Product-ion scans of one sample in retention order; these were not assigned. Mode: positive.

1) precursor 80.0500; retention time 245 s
53.0029 | 63
53.9980 | 10
57.0408 | 4
78.0087 | 4
80.0500 | 100

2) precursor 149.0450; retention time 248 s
65.0392 | 10
73.0473 | 41
75.0267 | 31
91.0579 | 100
93.0373 | 44
102.1334 | 9
121.0286 | 45
121.0655 | 9
149.0444 | 42

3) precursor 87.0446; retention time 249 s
53.0029 | 8
55.0549 | 8
56.9655 | 32
57.0341 | 2
59.0498 | 17
67.0550 | 3
69.0705 | 100
75.0100 | 2
84.0156 | 6
87.0446 | 79

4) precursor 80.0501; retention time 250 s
53.0029 | 73
53.9981 | 12
70.2939 | 5
78.1174 | 5
80.0500 | 100

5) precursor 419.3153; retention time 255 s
57.0705 | 53
71.0861 | 100
85.1015 | 47
119.0293 | 4
149.0233 | 90
282.9877 | 4
332.4053 | 4
407.4912 | 4

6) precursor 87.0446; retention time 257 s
53.0029 | 6
55.0549 | 8
56.9654 | 31
57.9357 | 2
59.0497 | 13
67.0548 | 4
69.0705 | 100
70.0658 | 2
74.1039 | 2
75.0102 | 4
77.9601 | 2
83.0158 | 2
84.0154 | 5
87.0445 | 79

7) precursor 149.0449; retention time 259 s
65.0390 | 20
73.0475 | 45
75.0266 | 32
91.0578 | 100
93.0376 | 54
121.0284 | 42
121.0387 | 19
149.0448 | 62

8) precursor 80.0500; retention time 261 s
53.0029 | 70
53.9981 | 13
74.0960 | 5
80.0500 | 100

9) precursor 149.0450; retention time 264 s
65.0393 | 17
72.8749 | 8
73.0473 | 55
75.0266 | 22
91.0578 | 100
93.0373 | 35
121.0287 | 43
149.0446 | 37

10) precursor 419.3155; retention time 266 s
57.0706 | 54
71.0862 | 100
85.1017 | 48
107.9051 | 3
147.9647 | 3
149.0233 | 83
224.8100 | 6
252.1495 | 4

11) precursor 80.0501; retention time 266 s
53.0029 | 72
53.9981 | 11
59.9769 | 4
80.0500 | 100

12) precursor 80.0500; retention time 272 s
53.0029 | 60
53.9982 | 12
63.0479 | 3
80.0500 | 100

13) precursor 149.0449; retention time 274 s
56.9600 | 9
73.0475 | 35
75.0267 | 19
86.9918 | 8
88.8616 | 8
91.0579 | 100
93.0373 | 45
117.1582 | 6
121.0287 | 31
149.0446 | 42

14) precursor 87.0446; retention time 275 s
53.0029 | 6
55.0549 | 11
56.9655 | 32
59.0499 | 11
67.0547 | 2
69.0705 | 100
70.0658 | 3
75.0102 | 3
84.0155 | 5
87.0445 | 79

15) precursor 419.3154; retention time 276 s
51.9745 | 3
57.0706 | 57
71.0862 | 100
85.1017 | 50
87.8684 | 3
149.0233 | 93
206.9403 | 4
215.9030 | 4
244.9668 | 4

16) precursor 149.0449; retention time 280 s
73.0474 | 32
75.0266 | 33
91.0579 | 100
93.0374 | 47
121.0291 | 41
121.0380 | 12
149.0449 | 57

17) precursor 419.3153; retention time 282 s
57.0706 | 49
58.9301 | 3
71.0861 | 100
85.1016 | 40
149.0234 | 94
308.0672 | 4

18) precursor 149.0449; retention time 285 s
65.0392 | 16
73.0475 | 50
75.0267 | 22
91.0579 | 100
93.0375 | 52
121.0284 | 54
121.0387 | 17
149.0448 | 45

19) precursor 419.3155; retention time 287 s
57.0706 | 49
71.0862 | 100
85.1018 | 48
90.8670 | 3
149.0233 | 73
219.7761 | 16
264.8855 | 3

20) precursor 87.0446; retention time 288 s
53.0029 | 6
55.0548 | 7
56.9654 | 33
57.9353 | 2
59.0498 | 11
67.0547 | 2
69.0705 | 100
70.0657 | 2
72.9003 | 2
75.0100 | 4
84.0156 | 6
87.0445 | 78

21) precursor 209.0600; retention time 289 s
76.9609 | 2
79.0500 | 2
105.0135 | 3
117.0133 | 3
123.0236 | 54
133.0076 | 15
135.0234 | 100
137.0383 | 3
147.0232 | 5
149.0394 | 5
153.0338 | 39
161.0384 | 13
173.0389 | 36
191.0491 | 7
203.9382 | 3
209.0601 | 66

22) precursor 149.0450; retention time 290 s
65.0391 | 15
73.0475 | 41
73.0516 | 9
75.0266 | 25
91.0579 | 100
93.0377 | 39
121.0283 | 30
149.0449 | 49

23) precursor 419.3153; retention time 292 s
57.0705 | 48
66.0247 | 3
71.0861 | 100
85.1016 | 49
149.0234 | 92
160.9802 | 4
204.0435 | 3
219.7690 | 17
237.9457 | 3
251.1933 | 4
303.3295 | 5

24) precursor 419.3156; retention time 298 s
57.0706 | 54
58.0455 | 4
71.0862 | 100
85.1017 | 51
142.0632 | 4
149.0233 | 91
149.0925 | 4
219.7761 | 20
219.7978 | 4
303.3298 | 4

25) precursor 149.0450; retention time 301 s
50.9388 | 7
50.9418 | 9
65.0394 | 16
73.0473 | 35
75.0268 | 25
91.0580 | 100
93.0373 | 54
121.0283 | 45
149.0450 | 53

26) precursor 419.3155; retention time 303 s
57.0706 | 46
64.9303 | 3
71.0862 | 100
85.1017 | 47
149.0233 | 75
192.1232 | 3
219.7704 | 15
303.3110 | 4
306.0190 | 3
335.0095 | 4

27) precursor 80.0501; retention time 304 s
53.0028 | 72
53.0389 | 5
53.8933 | 4
53.9979 | 13
80.0500 | 100

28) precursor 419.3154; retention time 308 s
55.0038 | 4
57.0706 | 55
71.0862 | 95
85.1017 | 45
149.0234 | 100
219.7616 | 16
277.1209 | 4
303.3356 | 5
361.1671 | 4
375.7676 | 4

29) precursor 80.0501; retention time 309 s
53.0029 | 67
53.9981 | 14
55.1444 | 4
56.3962 | 4
76.1856 | 4
80.0500 | 100

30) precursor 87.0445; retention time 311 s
53.0028 | 7
55.0550 | 10
56.9654 | 43
57.0344 | 2
57.9355 | 3
59.0469 | 2
59.0497 | 13
69.0705 | 100
75.0103 | 6
84.0152 | 8
85.0073 | 3
87.0445 | 80

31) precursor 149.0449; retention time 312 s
65.0392 | 17
73.0474 | 41
75.0266 | 32
91.0578 | 100
93.0372 | 46
121.0286 | 42
121.0387 | 13
127.0161 | 9
149.0448 | 51

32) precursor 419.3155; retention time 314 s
57.0705 | 50
62.8899 | 3
71.0861 | 100
85.1017 | 49
103.0816 | 3
149.0233 | 95
207.1225 | 3
219.7750 | 18
245.2430 | 4
303.3309 | 4
306.8567 | 3
316.2243 | 4

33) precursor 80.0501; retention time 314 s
53.0029 | 73
53.9980 | 14
77.9413 | 4
80.0500 | 100

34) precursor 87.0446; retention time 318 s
53.0029 | 7
55.0549 | 6
56.9655 | 40
57.9356 | 2
59.0498 | 16
67.0548 | 3
69.0705 | 100
75.0101 | 3
84.0154 | 6
87.0445 | 79

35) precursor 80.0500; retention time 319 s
53.0029 | 68
53.9982 | 12
64.0255 | 4
80.0501 | 100

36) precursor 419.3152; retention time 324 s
57.0705 | 48
71.0861 | 100
85.1016 | 47
91.8650 | 4
149.0233 | 89
347.2498 | 4

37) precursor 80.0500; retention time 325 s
53.0029 | 64
53.9979 | 13
80.0500 | 100

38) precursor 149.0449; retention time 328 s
65.0390 | 11
73.0473 | 46
75.0267 | 30
91.0579 | 100
93.0375 | 50
121.0287 | 49
121.0388 | 13
134.0995 | 9
149.0447 | 54

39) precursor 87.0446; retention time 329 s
53.0029 | 6
55.0548 | 9
56.9654 | 47
57.0339 | 3
57.9353 | 3
59.0498 | 17
59.9309 | 3
67.0545 | 3
69.0705 | 100
72.0573 | 2
75.0101 | 3
84.0151 | 8
87.0445 | 80

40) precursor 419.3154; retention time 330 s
57.0705 | 51
58.9632 | 3
71.0861 | 100
85.1016 | 54
149.0233 | 85
180.8197 | 4
226.1778 | 4
379.8720 | 4

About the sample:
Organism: Synechococcus elongatus
Mass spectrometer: Q Exactive HF
Study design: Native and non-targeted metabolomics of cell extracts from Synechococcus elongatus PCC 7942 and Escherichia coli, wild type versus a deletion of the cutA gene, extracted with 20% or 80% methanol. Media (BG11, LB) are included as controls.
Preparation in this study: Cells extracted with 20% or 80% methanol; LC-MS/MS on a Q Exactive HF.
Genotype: cutA deletion
Extract: 20% methanol
Strain: PCC 7942
Title: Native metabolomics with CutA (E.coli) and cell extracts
